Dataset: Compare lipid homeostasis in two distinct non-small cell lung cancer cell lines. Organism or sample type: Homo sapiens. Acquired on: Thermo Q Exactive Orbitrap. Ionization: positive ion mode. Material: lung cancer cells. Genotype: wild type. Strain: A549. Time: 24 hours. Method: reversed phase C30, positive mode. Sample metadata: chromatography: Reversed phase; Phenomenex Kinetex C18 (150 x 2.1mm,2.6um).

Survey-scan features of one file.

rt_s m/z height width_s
62 513.8432 3.1e6 1
62 253.2387 1.6e6 3
62 471.7960 1.5e6 2
98 416.2096 3.9e6 11
98 601.2821 1.6e6 10
99 231.1372 2.8e6 11
100 346.9816 1.4e6 10
103 345.0870 7.2e6 8
106 661.4601 1.5e6 5
107 284.2067 2.2e6 10
107 240.1806 1.8e6 8
107 675.4761 1.8e6 5
107 617.4341 1.6e6 5
107 704.4957 1.6e6 5
107 660.4699 1.5e6 5
107 573.4083 1.4e6 6
107 733.5182 1.4e6 5
107 602.4290 1.4e6 6
107 588.4131 1.3e6 5
107 458.3325 1.3e6 8
107 701.6195 1.1e7 13
107 226.1802 3.7e6 10
107 244.1907 2.0e6 8
107 631.4502 1.6e6 6
107 689.4926 1.4e6 6
107 730.6826 1.3e6 8
107 560.4009 1.3e6 7
107 685.6246 1.3e6 10
108 681.6507 6.1e6 19
108 746.6777 5.9e6 10
108 266.1727 1.4e6 8
111 432.2381 1.6e6 13
113 723.6015 1.8e6 10
114 228.1958 2.4e6 14
114 376.2592 2.1e6 12
115 279.0933 2.3e7 10
116 421.3172 3.1e6 13
116 393.2858 2.1e6 12
120 346.1647 1.9e6 10
120 315.1224 1.9e6 12
120 360.1803 1.4e7 10
120 337.1044 1.3e6 12
122 304.2997 3.3e6 21
122 406.2798 1.7e6 29
134 388.2118 5.7e6 12
136 429.2821 1.9e6 17
138 332.3312 4.0e6 39
144 267.1720 1.5e6 19
275 682.3639 4.2e6 79
283 496.3403 1.6e6 42
334 361.3136 1.6e6 44
335 360.3108 7.2e6 44
335 315.2530 2.5e6 43
492 524.3719 1.8e6 27
556 431.3844 3.6e6 38
619 431.3844 3.2e6 33
710 436.3421 1.2e7 22
710 391.2841 5.0e6 21
734 416.3732 2.4e7 21
734 371.3153 5.9e6 21
734 381.2972 2.6e6 21
734 402.3575 2.0e6 20
752 811.7032 1.9e6 20
753 723.6007 2.1e6 16
753 774.7077 1.6e6 18
754 760.6929 2.7e6 17
754 683.6103 1.6e6 16
755 701.6187 6.7e7 17
755 746.6767 6.0e7 18
755 665.5944 1.3e6 16
757 732.6612 5.0e6 18
757 761.6959 1.5e6 18
763 681.6506 5.6e7 16
767 791.7348 1.3e6 18
769 762.6713 1.7e6 131
817 726.7088 2.6e6 66
817 701.6187 1.7e8 74
817 746.6766 1.3e8 89
817 681.6505 1.3e8 69
817 732.6610 1.0e7 83
817 760.6927 6.7e6 93
817 895.6477 1.4e6 91
818 665.5946 3.2e6 68
821 666.5981 1.7e6 78
822 749.6857 3.4e6 88
844 729.6496 3.2e6 11
845 811.7032 2.6e6 24
845 791.7345 2.0e6 58
845 734.6677 1.4e6 77
847 745.6577 5.0e6 16
850 761.6957 3.4e6 94
851 723.6006 8.5e6 15
851 759.6718 1.4e6 21
855 338.3413 2.9e6 16
859 562.4019 1.4e6 13
871 699.6038 2.2e6 134
874 744.6620 2.3e6 106
875 730.6531 3.9e6 30
879 729.6502 8.1e6 30
879 774.7081 7.7e6 35
880 709.6812 3.0e6 33
883 710.6848 1.5e6 29
884 464.3734 4.4e6 105
887 419.3154 2.0e6 122
933 472.4362 1.8e6 10
942 366.3729 1.6e6 56
945 448.2903 1.5e6 211
952 639.5814 1.3e6 8
953 702.6494 2.2e7 8
953 657.5931 1.9e7 9
956 637.6244 8.1e6 8
956 675.5441 4.3e6 10
962 678.5075 2.3e6 10
969 701.5623 6.7e6 11
970 702.6496 5.7e7 20
970 657.5931 4.7e7 21
970 688.6352 4.6e6 22
970 639.5812 3.3e6 21
972 531.4080 5.9e6 9
972 576.4657 3.5e6 9
973 637.6244 2.1e7 18
981 712.5493 1.3e6 21
982 704.5222 3.8e6 20
982 715.5593 1.6e6 21
984 707.5321 2.3e6 22
984 713.5523 1.4e6 22
988 728.6665 2.0e7 20
988 683.6089 1.6e7 21
989 663.6399 5.7e6 19
989 733.5482 3.7e6 26
989 877.6356 1.6e6 9
989 714.6512 1.5e6 34
989 741.5749 1.3e6 21
989 855.6532 3.2e6 9
993 730.5387 3.8e6 30
996 689.5590 4.1e6 9
1001 631.4961 4.1e6 8
1001 586.4382 3.5e6 8
1003 671.6085 2.3e6 15
1007 780.5533 3.5e6 9
1007 783.5639 2.1e6 11
1010 693.6003 5.6e6 9
1010 715.5820 2.8e6 9
1010 675.5899 2.2e6 9
1011 652.4489 3.2e6 7
1012 607.3910 1.3e6 8
1014 1194.8188 2.9e6 7
1014 1222.8500 2.5e6 7
1017 586.4379 1.4e6 7
1018 721.5485 1.5e6 21
1022 718.5383 2.8e6 21
1022 999.8700 1.4e6 8
1025 744.5536 2.1e6 10
1025 747.5656 1.8e6 17
1025 641.3031 1.6e6 7
1026 756.5533 3.0e6 12
1026 406.2797 2.9e6 334
1027 730.5396 4.7e6 8
1027 759.5633 2.8e6 12
1028 809.5797 5.7e6 12
1028 817.6063 2.5e6 12
1028 782.5701 2.1e6 11
1028 815.6003 1.9e6 12
1028 821.6205 1.5e6 13
1029 725.5572 3.5e6 9
1029 816.6019 1.6e6 12
1031 717.6697 1.1e7 15
1031 715.6151 8.3e6 9
1031 806.5694 7.3e6 9
1031 723.5783 3.3e6 5
1031 723.6415 2.1e6 8
1032 730.6820 3.7e8 16
1032 703.5748 1.1e8 10
1032 667.6127 2.9e7 13
1032 711.6016 1.3e7 10
1032 709.5945 9.5e6 10
1032 707.5851 3.7e6 8
1032 719.6286 3.0e6 7
1032 880.6574 1.9e6 16
1032 725.6496 1.4e6 8
1032 386.3417 1.4e6 14
1033 744.6972 1.9e7 17
1034 685.6241 4.7e8 13
1034 716.6664 2.4e7 16
1034 707.6077 5.7e6 12
1034 832.5852 4.5e6 10
1034 742.6817 4.3e6 16
1034 711.7161 3.8e6 12
1034 384.3257 2.2e6 19
1034 795.7087 1.8e6 23
1035 665.6557 2.1e8 12
1035 835.5956 4.7e6 11
1036 647.6431 3.2e6 12
1036 729.6171 3.2e6 8
1036 879.6525 3.1e6 17
1037 706.5380 2.2e7 8
1037 709.5481 1.2e7 8
1037 717.5751 1.2e7 8
1037 715.5683 9.7e6 8
1037 716.5720 9.4e6 8
1037 714.5651 9.2e6 9
1037 710.7132 7.8e6 13
1037 721.5887 7.5e6 8
1037 712.5583 6.9e6 8
1037 713.5615 6.2e6 9
1037 723.5974 6.1e6 9
1037 727.6086 4.4e6 9
1042 767.5329 2.5e6 7
1042 764.5227 1.3e6 7
1043 735.5633 4.9e7 17
1043 743.5901 2.3e7 18
1043 741.5834 1.9e7 19
1043 742.5869 1.9e7 20
1043 740.5800 1.6e7 20
1043 747.6041 1.3e7 19
1043 739.5766 1.3e7 19
1043 738.5735 1.1e7 20
1043 754.5355 1.3e6 17
1045 793.5500 2.2e6 9
1045 729.5902 2.4e6 10
1046 790.5400 1.6e6 7
1047 791.5993 7.7e6 7
1047 792.6025 7.2e6 7
1047 797.6189 6.7e6 8
1047 790.5956 5.9e6 7
1048 782.5690 4.4e7 7
1048 761.5789 4.3e7 27
1048 785.5789 2.5e7 7
1048 793.6058 1.0e7 7
1048 725.5226 2.4e6 7
1048 820.6240 1.4e6 11
1049 808.5846 2.5e7 9
1049 722.5119 6.1e6 7
1049 814.6051 1.9e6 11
1049 821.6276 1.5e6 8
1049 817.6161 1.4e6 9
1050 811.5946 1.9e7 9
1052 732.5537 8.9e7 20
1052 810.5912 5.7e6 10
1052 757.6365 2.2e6 21
1052 819.6215 1.8e6 9
1052 748.5268 1.6e6 7
1052 999.8700 1.4e6 10
1052 693.5165 1.4e6 7
1053 751.6167 4.7e6 19
1053 759.6425 1.3e6 17
1055 750.6135 3.9e6 20
1055 755.6305 3.1e6 20
1056 758.5690 5.1e7 25
1056 769.6055 1.0e7 18
1056 771.6123 9.4e6 17
1056 767.5991 8.7e6 18
1056 740.5237 7.6e6 8
1056 764.5890 6.2e6 24
1056 743.5348 4.9e6 8
1057 768.6025 8.1e6 18
1057 766.5952 6.7e6 17
1057 751.5612 1.5e6 7
1058 765.5924 5.5e6 19
1058 775.6260 2.8e6 19
1059 705.5901 4.5e7 12
1059 770.6087 7.2e6 18
1059 711.6102 2.9e6 12
1059 717.6311 1.7e6 8
1060 713.6170 3.9e6 12
1060 721.6444 1.4e6 12
1061 766.5382 1.8e7 10
1061 769.5487 1.1e7 10
1061 627.5345 5.5e6 8
1061 630.5445 5.1e6 8
1061 709.6035 1.9e6 13
1061 904.5903 1.9e6 7
1061 887.5647 1.7e6 8
1061 907.6008 1.6e6 8
1061 890.5743 1.3e6 9
1061 580.5287 1.3e6 7
1062 513.5366 2.0e6 5
1062 531.5475 1.5e6 6
1063 699.6399 5.2e6 12
1064 464.3733 1.5e6 13
1065 787.5946 3.1e7 12
1065 784.5847 3.1e7 12
1065 773.6190 6.6e6 18
1065 790.5738 3.0e6 8
1065 732.6608 2.4e6 28
1065 690.5066 2.2e6 7
1065 679.6715 1.8e6 10
1065 448.2902 1.5e6 14
1065 816.5877 1.4e6 7
1065 716.5225 7.8e6 7
1065 834.6007 5.6e6 10
1065 839.6172 5.5e6 8
1065 719.5326 3.9e6 8
1065 847.6439 3.0e6 7
1065 845.6375 2.6e6 7
1065 843.6309 2.2e6 7
1065 821.6283 2.0e6 9
1065 708.6024 1.9e6 12
1065 799.5947 1.9e6 7
1065 796.5840 1.8e6 7
1065 851.6575 1.6e6 7
1065 823.6350 1.5e6 7
1065 762.6708 1.5e6 15
1065 780.5512 1.4e6 5
1065 540.3319 1.3e6 11
1066 369.3512 4.0e6 5
1066 1029.9362 3.5e6 27
1067 717.5887 6.6e6 7
1067 760.6915 3.0e6 31
1068 720.5542 1.1e7 7
1068 837.6103 6.9e6 10
1068 723.5639 6.5e6 6
1068 981.8592 3.1e6 11
1068 730.5905 2.8e6 6
1068 728.5822 2.4e6 6
1068 863.6264 2.0e6 6
1068 726.5746 1.9e6 6
1068 819.6228 1.9e6 9
1068 727.5775 1.8e6 7
1068 735.6023 1.6e6 6
1068 745.6582 1.4e6 7
1069 749.5791 1.3e7 15
1069 1028.9328 5.2e6 25
1069 742.5379 5.1e6 7
1069 745.5478 4.9e6 7
1069 797.6276 3.2e6 16
1069 731.5938 2.9e6 7
1069 690.5429 2.8e6 7
1069 729.5874 2.8e6 7
1069 796.6245 2.3e6 10
1069 762.5300 2.1e6 19
1069 860.6172 1.3e6 7
1070 812.5446 2.1e6 7
1070 748.5272 2.7e7 6
1070 751.5367 1.5e7 6
1070 757.5581 2.9e6 6
1071 746.5698 1.9e7 14
1071 774.5417 8.1e6 8
1071 857.4813 4.0e6 10
1071 758.6086 2.4e6 12
1071 777.5523 2.3e6 9
1071 755.5506 1.9e6 6
1071 760.6147 1.5e6 13
1071 686.4371 1.3e6 10
1072 708.5112 5.6e8 7
1072 663.4537 5.4e8 7
1072 327.0777 4.4e7 7
1072 694.4958 4.1e7 7
1072 1342.9273 3.3e7 7
1072 722.5266 3.1e7 7
1072 706.4959 1.9e7 7
1072 736.5415 1.6e7 7
1072 383.1402 7.7e6 7
1072 1325.9002 7.2e6 6
1072 773.5375 5.6e6 10
1072 607.3910 4.9e6 7
1072 251.0465 4.5e6 7
1072 439.2028 2.5e6 7
1072 734.5271 1.8e6 7
1072 495.2651 1.3e6 7
1073 680.4800 7.2e7 7
1073 1370.9586 3.0e7 7
1073 720.5110 1.7e7 7
1073 1356.9434 3.0e6 6
1073 723.6005 2.9e6 8
1073 233.0360 1.5e6 7
1074 701.4099 1.3e6 8
1074 608.3941 2.1e6 7
1074 752.5879 2.1e6 14
1075 748.5755 3.3e6 16
1075 757.6059 2.8e6 17
1075 685.4359 2.8e6 10
1075 759.6121 2.4e6 16
1076 810.5999 6.0e6 29
1076 755.5989 2.5e6 18
1076 756.6022 2.5e6 14
1076 761.6186 1.7e6 13
1079 775.5950 9.6e6 13
1079 766.5744 9.2e6 9
1079 772.5850 8.3e6 13
1079 733.6634 1.3e6 15
1080 730.6818 8.1e7 16
1080 792.5873 4.2e6 9
1080 770.5547 1.3e6 8
1080 746.6766 5.2e7 16
1080 766.5379 6.3e6 7
1080 744.6973 5.7e6 19
1080 728.6660 2.8e6 22
1080 796.5841 1.8e6 8
1080 771.5597 1.4e6 9
1080 799.5958 1.3e6 11
1081 702.6503 7.1e6 21
1081 732.6602 2.0e6 22
1081 762.6709 1.3e6 14
1083 748.6831 7.3e6 16
1084 760.6915 2.8e6 13
1084 406.2796 2.3e6 21
1084 692.5585 1.9e6 9
1084 774.7070 1.7e6 14
1085 813.6102 5.6e6 19
